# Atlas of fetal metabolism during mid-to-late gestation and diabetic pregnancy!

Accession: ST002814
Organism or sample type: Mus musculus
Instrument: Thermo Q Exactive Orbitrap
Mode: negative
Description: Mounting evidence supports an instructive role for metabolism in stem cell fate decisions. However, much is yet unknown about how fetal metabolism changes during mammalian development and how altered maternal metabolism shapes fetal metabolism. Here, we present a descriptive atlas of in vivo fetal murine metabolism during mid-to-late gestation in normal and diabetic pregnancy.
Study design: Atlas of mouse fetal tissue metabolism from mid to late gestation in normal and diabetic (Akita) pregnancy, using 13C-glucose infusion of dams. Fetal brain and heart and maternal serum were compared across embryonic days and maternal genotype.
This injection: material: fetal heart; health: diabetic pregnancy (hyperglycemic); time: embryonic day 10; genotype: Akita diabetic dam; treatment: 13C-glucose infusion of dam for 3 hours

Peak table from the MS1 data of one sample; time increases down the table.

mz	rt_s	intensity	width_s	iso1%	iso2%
288.0750	456	5.4e5	19	27	20
431.0896	459	9.1e5	19	13	7
218.0658	459	6.8e5	19	20	18
306.0756	465	5.3e6	22	11	4
166.0529	465	1.2e6	98	-	-
341.1077	465	6.3e5	22	13	-
146.0444	468	1.9e7	9	-	-
286.0594	468	5.2e6	19	29	20
292.0795	468	3.5e6	19	2	4
263.0083	468	1.8e6	16	5	-
149.0544	468	1.3e6	9	-	-
145.0492	468	9.9e5	22	-	-
289.0695	468	8.4e5	19	26	-
130.9995	468	6.3e5	19	-	-
94.9791	471	2.1e6	35	-	-
161.0441	471	1.4e6	41	7	-
214.0474	471	1.4e6	22	6	-
188.0551	471	1.3e6	19	10	6
231.0612	471	9.0e5	16	11	9
96.9681	474	7.3e6	19	-	-
104.0338	474	1.8e6	16	-	-
261.0720	474	9.9e5	16	15	18
146.0444	478	4.1e7	16	-	-
148.0511	478	1.2e7	16	-	-
147.0478	478	1.1e7	22	-	-
244.0582	478	9.1e6	19	6	2
149.0545	478	3.0e6	13	-	-
182.0574	478	2.0e6	19	5	-
128.0338	478	1.6e6	22	-	-
150.0578	478	9.7e5	16	12	-
102.0545	478	9.5e5	22	-	-
78.9576	478	7.0e5	22	-	-
329.1107	478	6.1e5	19	31	-
110.9838	481	1.9e6	19	-	-
156.0288	481	1.9e6	19	6	-
134.0352	481	1.3e6	12	-	-
160.0600	481	1.3e6	9	11	-
174.0394	487	1.6e7	19	10	6
160.0601	487	2.6e6	13	6	-
132.0287	490	1.6e7	19	-	-
133.0321	490	4.4e6	19	-	-
134.0354	490	3.3e6	16	-	-
135.0388	490	9.0e5	16	9	-
159.0284	490	6.9e5	25	7	-
131.0335	493	1.5e6	19	5	-
181.0130	496	1.3e6	29	8	-
147.0285	500	5.1e6	39	-	-
166.0132	500	1.8e6	42	7	-
80.9732	500	1.5e6	13	-	-
171.0050	500	1.0e6	16	9	5
191.0184	503	6.6e6	29	7	1
209.0292	503	3.0e6	26	5	-
129.0179	503	2.6e6	32	5	1
401.0560	506	8.8e5	19	13	4
419.0667	506	6.8e5	19	16	20
210.0275	512	3.1e6	20	3	1
606.0724	512	2.2e6	16	36	-
608.0789	512	7.2e5	16	-	-
612.0924	512	6.3e5	16	36	-
609.0823	512	5.7e5	16	56	-
323.0275	512	5.6e5	20	23	18
117.0179	519	5.7e6	19	7	3
281.0301	522	7.3e5	13	-	-
140.0103	526	8.5e6	20	2	-
145.0127	526	1.1e6	16	17	17
78.9575	532	1.1e7	10	-	-
237.9877	532	1.8e6	16	-	-
161.0077	532	1.7e6	19	5	9
96.9566	532	1.4e6	22	-	-
96.9776	535	2.0e6	19	-	-
182.0082	535	1.1e6	38	7	-
194.9451	539	2.3e8	19	0	1
292.9225	539	9.1e7	19	0	3
176.9345	539	5.9e7	19	0	1
390.8990	539	1.5e7	23	1	3
488.8754	539	2.8e6	29	-	-
96.9790	539	2.3e6	23	-	-
96.9577	539	2.1e6	16	-	-
158.9239	539	1.9e6	19	-	-
96.9644	539	1.5e6	16	-	-
96.9719	539	1.1e6	13	6	-
96.9712	539	1.1e6	23	6	-
96.9423	539	7.9e5	23	-	-
96.9611	539	6.4e5	13	-	-
138.0181	539	6.2e5	29	9	-
96.9811	539	5.6e5	23	-	-
96.9744	539	5.5e5	26	-	-
96.9731	539	5.3e5	23	12	-
78.9576	542	1.8e7	20	-	-
103.0021	542	1.8e6	19	4	-
194.9140	542	1.5e6	19	-	-
96.9651	542	1.4e6	20	-	-
586.8520	542	9.1e5	33	-	-
140.9159	542	6.0e5	23	-	-
194.9952	542	5.4e5	26	-	-
194.9778	542	5.3e5	33	-	-
96.9680	545	2.0e8	23	0	1
175.0235	545	8.8e5	20	-	-
195.0164	545	8.3e5	26	-	-
96.9783	548	2.0e6	16	-	-
96.9586	548	9.5e5	13	-	-
133.0127	551	1.2e7	20	-	-
182.9628	551	1.2e7	964	-	-
134.0161	551	3.3e6	20	-	-
135.0194	551	2.3e6	17	12	3
115.0021	551	1.1e6	20	17	14
136.0228	551	6.1e5	14	11	-
512.8208	555	1.4e6	40	6	4
200.9850	555	1.1e6	20	8	5
165.0179	558	9.5e6	20	8	1
610.7976	558	6.5e5	30	6	6
412.8809	562	9.1e5	70	-	-
168.9893	562	5.8e5	20	12	-
207.0135	565	5.5e6	27	6	-
304.9906	565	8.4e5	27	8	-
135.0284	568	5.7e6	33	4	1
152.9849	568	2.1e6	17	3	4
181.0130	568	1.1e6	20	7	-
183.0033	571	2.1e6	23	6	1
280.9808	571	6.2e5	23	6	-
195.9908	571	5.6e5	20	-	-
565.0457	571	5.2e5	20	48	-
391.0255	571	5.2e5	16	12	-
139.0134	575	1.6e6	23	5	1
314.9044	575	5.2e5	83	-	-
259.0217	585	8.7e5	17	27	24
198.9872	588	8.5e5	23	7	-
88.9865	602	5.3e5	10	-	-
200.9851	609	2.1e6	24	7	4
611.1427	612	1.5e6	17	26	9
88.9865	619	2.5e7	23	2	1
186.9636	619	3.6e6	20	2	1
138.9692	625	3.3e6	23	2	4
236.9371	625	5.7e5	16	-	-
194.9262	632	3.4e7	20	0	9
96.9586	632	2.3e7	16	0	6
314.8760	632	9.7e5	20	-	-
195.9257	632	5.3e5	20	-	-
96.9586	635	2.1e7	20	0	6
216.9083	635	2.0e6	23	-	-
96.9681	645	3.1e6	109	-	-
194.9350	645	9.3e5	39	-	-
173.0078	648	2.9e6	17	17	15
129.0179	651	9.8e5	17	-	-
191.0185	655	7.4e5	34	14	9
209.0081	658	1.0e6	17	9	-
194.9452	658	8.4e5	45	-	-
175.0235	662	1.8e6	21	6	1
183.0033	666	1.3e6	18	6	2
139.0135	666	1.2e6	18	5	2
117.0179	679	4.2e6	17	4	1
161.0078	679	1.6e6	17	5	-
166.0530	683	1.1e6	35	-	-
166.0530	714	1.1e6	75	-	-
140.9815	717	2.1e6	17	5	1
116.9271	717	1.8e6	38	-	-
112.0026	738	1.8e6	20	3	-
183.9875	738	1.2e6	20	6	-
210.0033	738	8.5e5	20	8	-
145.0968	741	3.1e6	23	6	-
209.0081	745	2.5e6	17	8	3
173.1031	775	3.8e6	27	7	-
196.9749	788	9.3e5	17	4	4
166.0530	792	1.0e6	17	-	-
238.8908	837	1.1e6	28	-	-
318.8570	862	7.1e5	25	-	-
166.0530	976	1.4e6	269	-	-
188.9645	1081	7.0e5	25	-	-
228.9663	1081	6.6e5	19	-	-
188.9271	1081	6.2e5	38	-	-
82.9731	1084	9.7e5	16	-	-
122.9660	1090	9.3e7	53	1	1
162.9586	1090	4.7e7	22	-	-
246.9415	1090	1.8e6	40	-	-
190.9422	1090	1.6e6	46	-	-
228.9427	1090	1.0e6	43	-	-
294.9199	1090	7.5e5	40	-	-
400.8940	1090	7.3e5	37	-	-
270.9417	1090	7.0e5	40	-	-
228.9403	1090	6.5e5	46	-	-
190.9536	1090	6.4e5	40	-	-
168.9602	1090	6.4e5	43	-	-
185.9700	1090	6.1e5	50	-	-
294.9164	1090	5.5e5	43	-	-
268.9236	1093	5.3e6	40	3	-
632.7892	1093	3.5e6	27	11	-
145.9820	1093	2.7e6	50	-	-
652.7871	1093	2.5e6	30	11	108
908.7048	1093	2.0e6	28	12	-
80.0103	1093	2.0e6	56	-	-
802.7399	1093	1.4e6	28	-	-
399.8824	1093	1.0e6	37	-	-
228.8934	1093	9.8e5	25	-	-
122.9510	1093	9.6e5	15	-	-
303.9082	1093	9.6e5	37	-	-
188.9114	1093	9.2e5	24	-	-
580.3097	1093	9.0e5	27	51	-
81.9895	1093	8.7e5	34	-	-
122.9822	1093	7.0e5	21	-	-
489.8519	1093	6.9e5	34	-	-
